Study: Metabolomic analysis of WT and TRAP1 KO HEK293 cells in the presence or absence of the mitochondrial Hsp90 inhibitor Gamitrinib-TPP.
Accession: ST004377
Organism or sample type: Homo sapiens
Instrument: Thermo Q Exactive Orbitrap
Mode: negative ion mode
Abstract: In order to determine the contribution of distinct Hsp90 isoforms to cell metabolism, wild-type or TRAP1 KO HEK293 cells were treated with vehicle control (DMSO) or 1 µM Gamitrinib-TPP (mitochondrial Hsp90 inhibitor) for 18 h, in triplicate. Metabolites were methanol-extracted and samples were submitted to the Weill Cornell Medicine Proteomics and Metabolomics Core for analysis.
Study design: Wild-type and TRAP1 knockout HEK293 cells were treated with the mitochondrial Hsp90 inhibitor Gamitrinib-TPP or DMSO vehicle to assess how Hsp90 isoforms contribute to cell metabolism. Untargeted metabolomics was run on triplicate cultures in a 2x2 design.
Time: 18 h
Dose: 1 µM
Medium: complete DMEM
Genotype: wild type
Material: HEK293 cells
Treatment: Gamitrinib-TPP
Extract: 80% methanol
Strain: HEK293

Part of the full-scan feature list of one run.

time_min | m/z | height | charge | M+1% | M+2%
10.61 | 87.973 | 4.3e5 | - | - | -
10.63 | 195.976 | 5.7e5 | - | - | -
10.63 | 70.946 | 5.5e5 | - | - | -
10.65 | 125.007 | 7.3e5 | - | - | -
10.65 | 72.943 | 5.8e5 | - | - | -
10.65 | 79.957 | 5.2e5 | - | - | -
10.65 | 96.988 | 4.9e5 | - | - | -
10.65 | 132.946 | 4.7e5 | - | - | -
10.65 | 218.941 | 4.6e5 | - | - | -
10.67 | 124.007 | 8.7e7 | 1 | 3 | 6
10.67 | 330.919 | 3.0e6 | 1 | 25 | -
10.67 | 377.086 | 2.9e6 | 1 | 10 | 30
10.67 | 98.967 | 1.9e6 | - | - | -
10.67 | 198.954 | 1.6e6 | - | - | -
10.67 | 88.004 | 1.2e6 | - | - | -
10.67 | 128.055 | 9.5e5 | - | - | -
10.67 | 254.939 | 8.3e5 | - | - | -
10.67 | 329.923 | 8.2e5 | - | - | -
10.67 | 165.040 | 8.2e5 | - | - | -
10.67 | 130.051 | 6.5e5 | - | - | -
10.67 | 311.912 | 6.4e5 | - | - | -
10.67 | 125.004 | 4.0e5 | - | - | -
10.67 | 236.078 | 3.8e5 | - | - | -
10.69 | 280.104 | 2.8e7 | 1 | 11 | 2
10.69 | 160.061 | 3.4e6 | 1 | 6 | -
10.69 | 271.004 | 3.1e6 | 1 | 4 | 11
10.69 | 250.093 | 2.7e6 | 1 | 9 | -
10.69 | 312.908 | 2.4e6 | 1 | 26 | -
10.69 | 252.942 | 1.9e6 | - | - | -
10.69 | 130.957 | 1.4e6 | - | - | -
10.69 | 94.991 | 1.1e6 | - | - | -
10.69 | 145.015 | 1.0e6 | - | - | -
10.69 | 316.080 | 9.5e5 | 1 | 13 | 34
10.69 | 286.070 | 8.4e5 | - | - | -
10.69 | 234.931 | 6.7e5 | - | - | -
10.69 | 176.056 | 6.2e5 | - | - | -
10.69 | 258.921 | 6.1e5 | - | - | -
10.69 | 251.945 | 4.6e5 | - | - | -
10.69 | 384.078 | 4.5e5 | - | - | -
10.69 | 197.958 | 3.9e5 | - | - | -
10.71 | 112.999 | 1.6e6 | - | - | -
10.71 | 270.077 | 7.6e5 | 1 | 7 | -
10.73 | 87.009 | 1.4e6 | - | - | -
10.73 | 112.986 | 1.3e6 | - | - | -
10.75 | 145.062 | 5.6e8 | 1 | 6 | 1
10.75 | 181.039 | 1.8e7 | 1 | 5 | 33
10.75 | 127.051 | 1.7e7 | 1 | 6 | -
10.75 | 154.062 | 3.6e6 | - | - | -
10.75 | 126.003 | 3.5e6 | - | - | -
10.75 | 314.905 | 1.0e6 | - | - | -
10.75 | 173.082 | 6.3e5 | - | - | -
10.75 | 350.017 | 4.1e5 | - | - | -
10.77 | 128.035 | 1.1e7 | - | - | -
10.77 | 146.059 | 3.8e6 | 1 | 6 | 5
10.77 | 125.036 | 1.4e6 | - | - | -
10.77 | 109.041 | 1.0e6 | 1 | 5 | -
10.77 | 292.059 | 8.2e5 | 1 | 6 | -
10.77 | 174.964 | 7.0e5 | - | - | -
10.77 | 275.054 | 6.2e5 | 1 | 6 | 32
10.77 | 78.919 | 5.6e5 | - | - | -
10.77 | 174.947 | 4.6e5 | - | - | -
10.77 | 224.988 | 4.2e5 | - | - | -
10.77 | 259.016 | 4.1e5 | - | - | -
10.78 | 145.057 | 4.2e6 | - | - | -
10.78 | 80.917 | 5.6e5 | - | - | -
10.80 | 145.057 | 3.1e6 | - | - | -
10.80 | 308.099 | 1.5e6 | 1 | 12 | -
10.80 | 145.107 | 8.8e5 | - | - | -
10.80 | 291.131 | 8.6e5 | 1 | 14 | -
10.80 | 145.071 | 7.1e5 | - | - | -
10.80 | 226.986 | 4.9e5 | - | - | -
10.82 | 89.024 | 4.6e6 | - | - | -
10.82 | 118.051 | 2.5e6 | - | - | -
10.82 | 205.018 | 8.7e5 | - | - | -
10.82 | 146.046 | 4.5e5 | - | - | -
10.84 | 208.935 | 2.2e7 | 1 | 0 | 40
10.86 | 203.021 | 2.5e6 | - | - | -
10.86 | 209.934 | 2.2e6 | 1 | 11 | 38
10.86 | 75.009 | 5.9e5 | - | - | -
10.86 | 212.928 | 5.3e5 | - | - | -
10.88 | 316.115 | 8.6e5 | 1 | 12 | -
10.88 | 260.979 | 7.9e5 | - | - | -
10.88 | 262.976 | 5.8e5 | - | - | -
10.88 | 288.909 | 5.4e5 | - | - | -
10.88 | 98.025 | 5.0e5 | - | - | -
10.90 | 96.970 | 8.8e6 | 1 | 1 | 35
10.90 | 92.928 | 2.3e6 | - | - | -
10.90 | 168.043 | 2.2e6 | 1 | 5 | -
10.90 | 94.925 | 1.6e6 | - | - | -
10.92 | 195.051 | 3.8e6 | 1 | 7 | 2
10.92 | 88.004 | 1.6e6 | - | - | -
10.94 | 131.046 | 1.0e7 | 1 | 4 | 1
10.94 | 282.065 | 2.1e6 | 1 | 11 | 5
10.94 | 112.999 | 1.7e6 | - | - | -
10.94 | 318.042 | 1.6e6 | 1 | 9 | 35
10.94 | 214.049 | 9.3e5 | 1 | 6 | 33
10.94 | 114.020 | 8.2e5 | - | - | -
10.94 | 113.036 | 8.1e5 | - | - | -
10.98 | 130.957 | 2.7e6 | - | - | -
10.98 | 132.954 | 1.0e6 | - | - | -
11.00 | 89.024 | 4.6e6 | - | - | -
11.04 | 305.045 | 1.8e6 | 1 | 11 | 5
11.04 | 698.088 | 5.3e5 | 1 | 28 | 38
11.06 | 74.025 | 3.0e6 | 1 | 3 | -
11.08 | 307.115 | 2.5e7 | 1 | 12 | 2
11.08 | 141.017 | 4.0e6 | - | - | -
11.08 | 343.091 | 3.5e6 | 1 | 12 | 33
11.08 | 187.073 | 1.7e6 | 1 | 8 | 8
11.08 | 540.054 | 4.1e5 | 1 | 15 | -
11.10 | 662.108 | 9.6e5 | 1 | 23 | 6
11.10 | 365.073 | 5.5e5 | 1 | 14 | 32
11.12 | 104.035 | 3.5e6 | - | - | -
11.21 | 270.066 | 9.5e5 | 1 | 10 | 4
11.23 | 104.035 | 4.7e6 | 1 | 4 | -
11.23 | 161.994 | 6.7e5 | - | - | -
11.25 | 272.055 | 9.6e5 | 1 | 10 | 33
11.27 | 236.078 | 5.8e6 | 1 | 9 | 1
11.27 | 116.035 | 1.4e6 | 1 | 5 | 2
11.27 | 174.088 | 7.8e5 | 1 | 6 | -
11.29 | 278.001 | 8.3e5 | - | - | -
11.29 | 94.981 | 3.8e5 | - | - | -
11.33 | 328.115 | 7.0e5 | 1 | 14 | -
11.35 | 266.088 | 2.0e6 | 1 | 10 | 2
11.35 | 146.046 | 1.3e6 | - | - | -
11.39 | 321.087 | 5.3e5 | 1 | 11 | -
11.41 | 89.024 | 4.4e6 | - | - | -
11.43 | 168.043 | 2.7e6 | - | - | -
11.43 | 328.059 | 1.9e6 | 1 | 11 | 6
11.43 | 304.061 | 5.9e5 | 1 | 11 | 109
11.45 | 306.077 | 9.0e7 | 1 | 11 | 4
11.45 | 613.166 | 1.8e6 | 1 | 27 | 9
11.45 | 635.148 | 8.1e5 | 1 | 25 | 10
11.47 | 114.020 | 6.2e5 | - | - | -
11.47 | 272.089 | 5.0e5 | 1 | 10 | -
11.49 | 242.080 | 5.6e6 | 1 | 7 | 2
11.49 | 168.043 | 2.9e6 | 1 | 5 | -
11.51 | 489.143 | 4.4e5 | 1 | 19 | -
11.53 | 112.986 | 9.3e5 | - | - | -
11.53 | 97.041 | 6.8e5 | - | - | -
11.53 | 154.028 | 6.5e5 | - | - | -
11.55 | 148.050 | 2.1e6 | - | - | -
11.55 | 83.025 | 5.2e5 | - | - | -
11.57 | 593.147 | 5.9e5 | 1 | 24 | -
11.59 | 112.999 | 1.6e6 | - | - | -
11.61 | 146.091 | 7.5e5 | - | - | -
11.61 | 130.087 | 6.3e5 | - | - | -
11.63 | 89.024 | 4.3e6 | - | - | -
11.63 | 102.056 | 2.0e6 | 1 | 6 | -
11.63 | 88.004 | 1.4e6 | - | - | -
11.63 | 329.112 | 8.1e5 | 1 | 14 | -
11.65 | 146.046 | 3.9e8 | 1 | 6 | 1
11.65 | 147.043 | 1.4e6 | - | - | -
11.65 | 168.028 | 1.4e6 | 1 | 6 | -
11.65 | 228.049 | 1.1e6 | - | - | -
11.65 | 114.020 | 7.2e5 | - | - | -
11.65 | 97.041 | 6.3e5 | - | - | -
11.67 | 128.035 | 2.3e7 | 1 | 0 | 1
11.67 | 286.060 | 2.2e7 | 1 | 8 | 4
11.67 | 155.002 | 4.2e6 | - | - | -
11.67 | 308.099 | 1.9e6 | 1 | 11 | -
11.67 | 152.002 | 1.9e6 | 1 | 5 | 4
11.67 | 166.018 | 1.4e6 | 1 | 5 | -
11.67 | 129.039 | 1.3e6 | 1 | 2 | -
11.67 | 132.030 | 7.5e5 | - | - | -
11.67 | 115.040 | 7.3e5 | - | - | -
11.67 | 124.007 | 4.2e5 | - | - | -
11.69 | 145.999 | 9.3e5 | - | - | -
11.69 | 293.099 | 6.1e5 | 1 | 13 | -
11.69 | 455.096 | 6.0e5 | - | - | -
11.69 | 129.056 | 5.4e5 | - | - | -
11.69 | 146.036 | 4.8e5 | - | - | -
11.71 | 315.081 | 4.4e6 | 1 | 12 | 3
11.71 | 160.061 | 6.9e5 | - | - | -
11.71 | 87.020 | 4.5e5 | - | - | -
11.73 | 102.056 | 1.8e6 | - | - | -
11.73 | 337.063 | 9.7e5 | - | - | -
11.73 | 101.024 | 9.4e5 | - | - | -
11.75 | 87.009 | 1.3e6 | - | - | -
11.79 | 155.002 | 4.6e6 | - | - | -
11.79 | 160.062 | 1.0e6 | - | - | -
11.81 | 127.015 | 9.5e5 | - | - | -
11.81 | 320.011 | 9.4e5 | 1 | 10 | 8
11.81 | 115.040 | 7.3e5 | - | - | -
11.85 | 218.067 | 9.0e5 | 1 | 9 | -
11.85 | 301.065 | 6.5e5 | 1 | 10 | -
11.85 | 275.089 | 5.3e5 | 1 | 12 | -
11.85 | 161.046 | 4.5e5 | - | - | -
11.87 | 112.999 | 1.6e6 | - | - | -
11.89 | 132.030 | 4.4e7 | 1 | 0 | 1
11.89 | 89.024 | 4.2e6 | - | - | -
11.89 | 133.034 | 2.0e6 | 1 | 18 | -
11.89 | 302.099 | 1.1e6 | 1 | 14 | -
11.89 | 114.020 | 8.7e5 | - | - | -
11.89 | 88.040 | 6.5e5 | - | - | -
11.89 | 115.004 | 4.7e5 | - | - | -
11.89 | 382.550 | 4.0e5 | 2 | 28 | -
11.91 | 231.062 | 4.3e6 | 1 | 9 | 1
11.95 | 145.051 | 6.5e5 | - | - | -
11.97 | 110.985 | 4.8e5 | - | - | -
11.99 | 201.026 | 6.1e5 | - | - | -
11.99 | 170.046 | 5.1e5 | 1 | 10 | -
12.01 | 188.056 | 3.1e7 | 1 | 8 | 1
12.01 | 161.046 | 2.4e6 | - | - | -
12.01 | 273.038 | 2.2e6 | 1 | 10 | 2
12.01 | 367.105 | 8.2e5 | 1 | 15 | -
12.01 | 144.067 | 4.2e5 | - | - | -
12.01 | 361.007 | 3.9e5 | - | - | -
12.03 | 261.073 | 3.2e6 | 1 | 10 | 2
12.03 | 87.020 | 4.6e5 | - | - | -
12.05 | 215.033 | 4.2e7 | 1 | 7 | 33
12.05 | 96.970 | 3.0e6 | - | - | -
12.05 | 145.062 | 2.9e6 | 1 | 5 | -
12.05 | 124.007 | 1.3e6 | - | - | -
12.05 | 98.967 | 9.7e5 | - | - | -
12.05 | 112.986 | 8.6e5 | - | - | -
12.05 | 204.004 | 7.5e5 | - | - | -
12.05 | 104.035 | 5.6e5 | - | - | -
12.05 | 116.973 | 5.2e5 | - | - | -
12.05 | 74.025 | 4.6e5 | - | - | -
12.07 | 89.024 | 4.3e6 | - | - | -
12.07 | 225.062 | 1.6e6 | - | - | -
12.07 | 88.004 | 1.4e6 | - | - | -
12.07 | 308.099 | 8.6e5 | 1 | 12 | -
12.07 | 468.129 | 4.8e5 | 1 | 21 | -
12.10 | 239.077 | 5.4e7 | 1 | 9 | 2
12.10 | 179.056 | 3.6e7 | 1 | 6 | 1
12.10 | 141.017 | 7.5e6 | 1 | 4 | 1
12.10 | 161.046 | 2.5e6 | 1 | 7 | -
12.10 | 127.015 | 9.0e5 | - | - | -
12.10 | 283.030 | 7.7e5 | - | - | -
12.10 | 154.062 | 5.1e5 | 1 | 6 | -
12.10 | 162.041 | 3.8e5 | - | - | -
12.12 | 119.035 | 4.0e6 | - | - | -
12.12 | 208.935 | 2.3e6 | - | - | -
12.12 | 210.932 | 9.6e5 | - | - | -
12.12 | 232.979 | 7.0e5 | - | - | -
12.14 | 172.958 | 3.1e6 | - | - | -
12.14 | 97.041 | 7.0e5 | - | - | -
12.14 | 223.020 | 4.8e5 | 1 | 7 | -
12.14 | 94.981 | 4.3e5 | - | - | -
12.25 | 171.007 | 3.5e6 | - | - | -
12.25 | 127.015 | 9.3e5 | - | - | -
12.27 | 114.020 | 1.1e6 | 1 | 5 | -
12.29 | 99.006 | 4.2e5 | - | - | -
12.31 | 174.041 | 9.7e7 | 1 | 7 | 1
12.31 | 130.051 | 2.1e6 | 1 | 6 | -
12.31 | 129.056 | 5.4e5 | - | - | -
12.33 | 166.994 | 1.3e6 | - | - | -
12.33 | 78.959 | 7.3e5 | - | - | -
12.33 | 156.030 | 5.0e5 | 1 | 7 | -
12.35 | 174.047 | 4.7e5 | - | - | -
12.37 | 78.959 | 1.9e6 | - | - | -
12.37 | 112.986 | 7.8e5 | - | - | -
12.37 | 98.025 | 4.6e5 | - | - | -
12.39 | 89.024 | 4.1e6 | - | - | -
12.39 | 87.020 | 4.8e5 | - | - | -
12.39 | 131.035 | 4.3e5 | - | - | -
12.41 | 221.060 | 8.2e6 | 1 | 8 | 5
12.41 | 127.015 | 9.2e5 | - | - | -
12.43 | 432.096 | 6.2e5 | 1 | 14 | -
12.45 | 192.018 | 3.4e6 | 1 | 4 | 1
12.45 | 421.065 | 3.0e6 | 1 | 8 | 3
12.45 | 78.959 | 2.8e6 | - | - | -
12.45 | 468.129 | 2.1e6 | 1 | 17 | 3
12.45 | 232.010 | 1.7e6 | - | - | -
12.45 | 632.106 | 6.8e5 | 1 | 18 | -
12.45 | 120.981 | 4.5e5 | - | - | -
12.47 | 210.029 | 3.4e7 | 1 | 5 | 1
12.47 | 96.970 | 5.7e6 | - | - | -
12.49 | 112.986 | 8.5e5 | - | - | -
12.49 | 443.047 | 5.7e5 | 1 | 10 | -
12.53 | 426.023 | 1.8e6 | 1 | 12 | 3
12.53 | 87.009 | 1.2e6 | - | - | -
12.53 | 288.006 | 8.7e5 | - | - | -
12.56 | 101.024 | 8.2e5 | - | - | -
12.58 | 606.077 | 1.1e7 | 1 | 19 | 5
12.58 | 333.060 | 1.4e6 | 1 | 11 | 3
12.58 | 302.534 | 1.4e6 | 2 | 20 | -
12.58 | 613.146 | 4.9e5 | 1 | 24 | -
12.60 | 194.013 | 2.3e6 | 1 | 5 | 4
12.60 | 168.991 | 1.3e6 | 1 | 4 | -
12.60 | 246.968 | 1.2e6 | - | - | -
12.60 | 203.068 | 1.1e6 | 1 | 8 | -
12.60 | 324.946 | 6.8e5 | 1 | 12 | -
12.62 | 141.017 | 4.5e6 | - | - | -
12.62 | 112.040 | 1.2e6 | 1 | 6 | -
12.62 | 383.113 | 7.0e5 | 1 | 15 | -
12.62 | 306.989 | 5.1e5 | - | - | -
12.62 | 167.997 | 4.7e5 | - | - | -
12.64 | 229.012 | 1.8e6 | 1 | 7 | 2
12.64 | 252.924 | 1.2e6 | - | - | -
12.64 | 190.018 | 1.0e6 | - | - | -
12.64 | 234.914 | 6.2e5 | - | - | -
12.68 | 254.913 | 3.3e6 | - | - | -
12.68 | 314.880 | 1.0e6 | - | - | -
12.68 | 236.903 | 5.0e5 | - | - | -
12.68 | 394.846 | 4.4e5 | - | - | -
12.70 | 96.970 | 4.6e7 | - | - | -
12.70 | 326.989 | 1.2e6 | 1 | 7 | 3
12.70 | 287.995 | 7.4e5 | - | - | -
12.70 | 266.968 | 5.2e5 | - | - | -
12.72 | 147.030 | 1.9e6 | - | - | -
12.77 | 117.019 | 4.9e6 | 1 | 5 | -
12.79 | 512.823 | 2.2e6 | 1 | 5 | 5
12.79 | 414.846 | 1.2e6 | 1 | 5 | -
12.79 | 132.946 | 1.0e6 | - | - | -
12.79 | 112.986 | 8.0e5 | - | - | -
12.79 | 610.805 | 7.0e5 | 1 | 9 | 7
12.79 | 156.991 | 5.0e5 | - | - | -
12.81 | 194.946 | 6.9e7 | 1 | 0 | 2
12.81 | 96.970 | 6.8e7 | 1 | 0 | 1
12.81 | 176.936 | 2.3e7 | 1 | 0 | 2
12.81 | 292.924 | 1.8e7 | 1 | 1 | 2
12.81 | 78.959 | 4.2e6 | - | - | -
12.81 | 390.901 | 2.2e6 | - | - | -
12.81 | 488.878 | 4.5e5 | - | - | -
12.83 | 146.046 | 2.9e6 | 1 | 6 | -
12.83 | 178.973 | 1.8e6 | 1 | 3 | -
12.83 | 216.928 | 1.4e6 | - | - | -
12.83 | 314.906 | 1.2e6 | - | - | -
12.83 | 112.986 | 8.1e5 | - | - | -
12.83 | 179.056 | 5.2e5 | - | - | -
12.85 | 146.046 | 2.6e6 | 1 | 6 | -
12.85 | 132.946 | 1.7e6 | - | - | -
12.85 | 239.077 | 7.2e5 | - | - | -
12.85 | 194.939 | 5.9e5 | - | - | -
12.85 | 134.943 | 5.2e5 | - | - | -
12.85 | 145.062 | 3.9e5 | - | - | -
12.87 | 78.959 | 3.8e6 | - | - | -
12.87 | 101.024 | 8.1e5 | - | - | -
12.91 | 89.024 | 4.1e6 | - | - | -
12.91 | 135.945 | 7.2e5 | - | - | -
12.91 | 114.020 | 6.3e5 | - | - | -
12.91 | 97.041 | 5.7e5 | - | - | -
12.91 | 196.895 | 5.4e5 | - | - | -
12.91 | 96.966 | 4.6e5 | - | - | -
12.94 | 412.882 | 1.2e6 | - | - | -
12.94 | 115.040 | 7.3e5 | - | - | -
12.96 | 259.022 | 5.3e5 | - | - | -
12.96 | 96.973 | 4.0e5 | - | - | -
12.98 | 87.009 | 1.3e6 | - | - | -
13.02 | 127.015 | 9.3e5 | - | - | -
13.02 | 117.019 | 7.8e5 | - | - | -
13.07 | 96.970 | 4.1e7 | - | - | -
13.09 | 112.986 | 7.4e5 | - | - | -
13.13 | 334.880 | 1.7e6 | - | - | -
13.17 | 145.014 | 8.4e6 | 1 | 6 | -
13.17 | 242.991 | 5.0e5 | 1 | 7 | -
13.17 | 289.033 | 4.2e5 | 1 | 10 | -
13.20 | 101.024 | 1.7e6 | 1 | 4 | -
13.26 | 89.025 | 3.7e6 | - | - | -
13.30 | 308.099 | 2.9e6 | 1 | 13 | 2
13.30 | 406.076 | 1.5e6 | 1 | 14 | 4
13.35 | 97.041 | 6.4e5 | - | - | -
13.37 | 230.991 | 5.0e5 | 1 | 6 | -
13.39 | 133.014 | 3.3e7 | 1 | 5 | 1
13.39 | 89.025 | 3.6e6 | - | - | -
13.41 | 168.991 | 9.5e5 | 1 | 4 | -
13.43 | 115.004 | 1.6e6 | 1 | 5 | -
13.56 | 565.050 | 4.4e6 | 1 | 17 | 5
13.56 | 394.846 | 3.9e5 | 1 | 10 | 8
13.61 | 259.023 | 7.5e5 | 1 | 7 | -
13.61 | 587.982 | 5.9e5 | 1 | 26 | 17
13.63 | 254.913 | 4.4e6 | - | - | -
13.63 | 505.989 | 3.8e6 | 1 | 11 | 3
13.63 | 89.024 | 3.6e6 | - | - | -
13.63 | 263.475 | 1.9e6 | 2 | 22 | -
13.63 | 293.486 | 9.6e5 | 2 | 27 | -
13.63 | 426.023 | 6.4e5 | 1 | 9 | -
13.65 | 374.847 | 4.9e5 | 1 | 16 | 9
13.67 | 236.903 | 5.5e5 | - | - | -
13.69 | 314.880 | 2.1e6 | - | - | -
13.78 | 402.995 | 1.1e6 | 1 | 11 | -
13.87 | 112.986 | 7.7e5 | - | - | -
13.89 | 175.036 | 5.6e6 | 1 | 6 | -
13.89 | 132.030 | 2.1e6 | 1 | 4 | -
13.89 | 135.945 | 8.5e5 | - | - | -
13.91 | 252.924 | 3.0e6 | - | - | -
13.91 | 234.914 | 1.5e6 | - | - | -
13.91 | 330.902 | 1.1e6 | 1 | 16 | -
13.91 | 312.891 | 9.7e5 | - | - | -
13.91 | 152.986 | 5.5e5 | - | - | -
13.91 | 348.912 | 4.5e5 | 1 | 17 | 8
13.96 | 174.947 | 5.8e6 | - | - | -
14.02 | 272.000 | 1.6e6 | 1 | 6 | 5
14.04 | 89.025 | 3.6e6 | - | - | -
14.04 | 246.062 | 1.2e6 | 1 | 12 | -
14.04 | 338.067 | 3.8e5 | 1 | 12 | -
14.06 | 146.046 | 5.5e5 | 1 | 6 | -
14.13 | 611.150 | 3.0e6 | 1 | 24 | 9
14.13 | 305.069 | 2.2e6 | 2 | 25 | -
14.15 | 262.963 | 1.4e6 | 1 | 2 | -
14.17 | 184.986 | 1.1e7 | 1 | 4 | 1
14.19 | 288.960 | 4.1e5 | - | - | -
14.19 | 244.953 | 4.1e5 | - | - | -
14.22 | 340.941 | 7.2e5 | 1 | 10 | -
14.22 | 366.937 | 3.8e5 | 1 | 12 | -
14.24 | 226.942 | 1.1e6 | 1 | 3 | 4
14.30 | 440.133 | 5.3e5 | 1 | 21 | -
14.33 | 195.008 | 2.0e6 | 1 | 4 | -
